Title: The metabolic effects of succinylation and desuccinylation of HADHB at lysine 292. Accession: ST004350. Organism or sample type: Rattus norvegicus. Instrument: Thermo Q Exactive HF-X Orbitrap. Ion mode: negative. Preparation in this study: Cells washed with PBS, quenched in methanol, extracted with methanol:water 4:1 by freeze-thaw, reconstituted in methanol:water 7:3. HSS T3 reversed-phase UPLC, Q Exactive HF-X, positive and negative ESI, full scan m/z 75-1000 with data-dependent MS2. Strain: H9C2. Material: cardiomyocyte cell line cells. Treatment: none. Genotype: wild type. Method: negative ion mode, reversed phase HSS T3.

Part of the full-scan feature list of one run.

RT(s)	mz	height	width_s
89	172.9979	9.8e5	12
89	323.0082	8.5e5	10
89	125.0708	7.8e5	9
89	238.9281	7.3e5	14
89	271.9399	7.0e5	20
89	362.9804	6.7e5	13
89	127.0004	6.3e5	9
90	145.0495	2.7e6	25
90	90.0267	2.4e6	101
90	401.1112	1.5e6	10
90	75.5156	9.9e5	10
90	75.5180	7.3e5	13
90	94.9276	6.1e5	47
90	245.1140	5.3e5	12
91	266.0898	6.2e6	9
91	260.9758	2.0e6	22
91	236.9308	1.7e6	20
91	239.0254	1.2e6	10
91	107.0352	7.7e5	11
91	143.0202	6.4e5	22
91	408.1131	5.4e5	5
91	116.9762	5.4e5	8
91	118.9682	5.1e6	30
91	156.9899	3.5e6	72
91	356.1200	1.9e6	10
91	533.1849	1.3e6	6
91	178.9622	1.3e6	22
91	485.0925	1.2e6	10
91	382.1367	9.7e5	7
91	404.9984	8.7e5	15
91	119.0380	6.7e5	21
92	565.0455	2.5e6	21
92	312.0942	5.8e5	4
93	305.0224	2.6e6	24
93	216.0870	6.0e5	13
94	84.0080	8.9e5	26
94	522.9526	6.6e5	13
94	151.0421	2.9e6	10
94	231.0440	1.6e6	30
94	198.9747	1.4e6	17
94	85.0033	1.1e6	10
94	196.0473	6.6e5	19
94	123.0077	5.8e5	4
94	240.4841	5.0e5	7
95	240.9768	7.5e5	13
95	613.1438	6.2e5	5
95	155.0702	5.6e5	5
97	258.9134	1.4e6	19
97	633.1292	8.5e5	13
97	253.0321	6.0e5	7
97	134.0523	5.7e5	7
97	208.9300	5.5e5	7
97	353.0045	5.4e5	7
97	98.9631	6.9e5	10
97	163.0755	5.2e5	7
98	424.9754	1.6e6	43
98	305.5691	6.4e5	7
98	303.5353	6.2e5	13
98	463.9963	5.4e5	5
99	289.0087	1.6e6	29
99	252.4899	1.4e6	18
99	576.9135	5.8e5	5
99	197.1176	5.7e5	13
100	97.0397	6.5e5	22
100	323.0279	6.3e5	10
100	199.0184	5.2e5	8
100	352.7818	4.9e5	8
100	173.0451	4.9e5	5
100	401.0152	6.5e5	13
100	328.0589	5.5e5	10
100	472.7401	5.5e5	4
101	114.0186	1.8e6	43
101	100.0030	9.7e5	55
101	132.8665	6.8e5	7
101	388.0131	5.5e5	8
102	154.9184	1.1e6	19
102	302.0447	6.6e5	13
102	180.0659	3.4e6	12
102	190.0262	1.2e6	15
102	102.0186	1.1e6	32
102	248.1135	9.2e5	10
102	112.0391	8.2e5	50
102	183.1016	6.2e5	16
102	412.7846	6.1e5	13
102	101.0193	5.6e5	13
103	366.0320	1.4e6	20
103	329.0834	8.2e5	22
103	308.1342	6.7e5	10
103	119.0490	6.6e5	8
104	214.0714	1.3e6	10
104	337.9473	8.6e5	11
104	515.1393	6.3e5	10
104	91.0275	5.3e5	16
105	262.0476	5.8e6	10
105	431.1681	4.1e6	7
105	328.0777	2.1e6	16
105	356.1196	1.4e6	8
105	281.9851	1.3e6	15
105	399.9458	1.0e6	13
105	361.9910	6.1e5	11
105	119.0393	5.6e5	6
105	152.0013	5.6e5	31
105	200.0470	5.1e6	10
105	341.9884	3.3e6	11
105	284.0902	2.3e6	7
105	343.9857	1.3e6	16
105	467.0481	1.1e6	9
105	238.0034	9.3e5	10
105	339.9436	9.2e5	13
105	118.0651	7.2e5	9
105	529.0458	6.9e5	7
105	469.0454	6.4e5	5
105	199.0968	5.5e5	6
106	433.1347	1.6e6	9
106	304.0327	1.5e6	19
106	196.0605	1.4e6	10
106	276.0852	1.1e6	10
106	411.0867	1.1e6	8
106	401.9446	7.3e5	15
106	255.2168	5.7e5	8
107	409.0897	2.4e6	7
107	403.9896	2.2e6	6
107	329.1492	2.1e6	7
107	471.0891	1.9e6	8
107	579.0242	1.1e6	35
107	405.1650	8.9e5	4
107	529.0523	8.7e5	10
107	306.0286	6.3e5	29
107	198.0755	6.1e5	16
108	461.9479	9.0e5	13
108	491.0934	6.2e5	9
108	163.0754	5.8e5	11
108	289.9432	5.5e5	7
108	240.1036	5.2e5	7
108	279.9887	2.3e6	11
108	279.0562	1.8e6	10
108	96.9762	1.7e6	4
108	285.0335	1.5e6	11
108	422.1559	1.1e6	6
108	347.1097	1.0e6	6
108	406.1618	7.5e5	7
108	423.9932	7.1e5	7
108	294.8245	5.8e5	13
108	201.1235	5.5e5	8
108	113.0596	5.0e5	10
109	125.0345	3.6e6	9
109	317.0991	2.2e6	5
109	165.0180	1.8e6	18
109	147.0111	1.4e6	10
109	96.0081	1.2e6	34
109	84.0080	1.1e6	7
109	235.0723	6.8e5	5
109	250.8600	6.2e5	15
110	241.0816	2.5e6	7
110	99.0078	1.8e6	56
110	410.0810	6.9e5	22
110	253.2170	5.4e5	10
111	277.0593	5.9e6	9
111	301.1035	1.1e6	7
111	119.0380	6.7e5	15
111	278.1140	6.2e5	8
111	98.0237	5.4e6	49
111	83.0241	5.0e6	10
111	185.0557	1.2e6	34
111	113.0343	1.2e6	5
112	122.0315	5.8e5	15
112	175.0139	5.1e5	9
113	113.0233	2.7e6	300
114	143.0203	7.1e5	20
114	292.8277	6.6e5	8
114	173.0448	5.2e5	16
114	184.8857	5.0e5	10
114	238.9281	5.0e5	11
114	208.9824	6.4e5	39
114	156.9318	5.0e5	14
115	142.0193	3.1e6	58
115	131.0340	2.5e6	62
115	558.9005	1.3e6	53
115	199.0588	7.4e5	17
115	92.0242	7.1e5	52
116	265.0933	6.3e6	6
116	301.0699	1.7e6	6
116	258.9134	1.1e6	22
116	141.0287	7.2e5	23
116	129.0373	6.3e5	10
116	364.9594	5.4e5	21
116	563.1517	5.4e5	4
116	157.0128	5.1e5	43
117	394.0736	1.7e6	12
117	236.9307	1.5e6	12
117	355.0827	7.7e5	8
117	154.9178	7.0e5	27
117	420.1453	6.5e5	9
117	96.9811	5.6e5	5
117	256.9342	5.2e5	10
117	495.1023	5.8e6	10
117	547.9575	2.0e6	28
117	506.0912	8.4e5	9
117	232.0642	7.2e5	9
118	352.0636	1.4e6	11
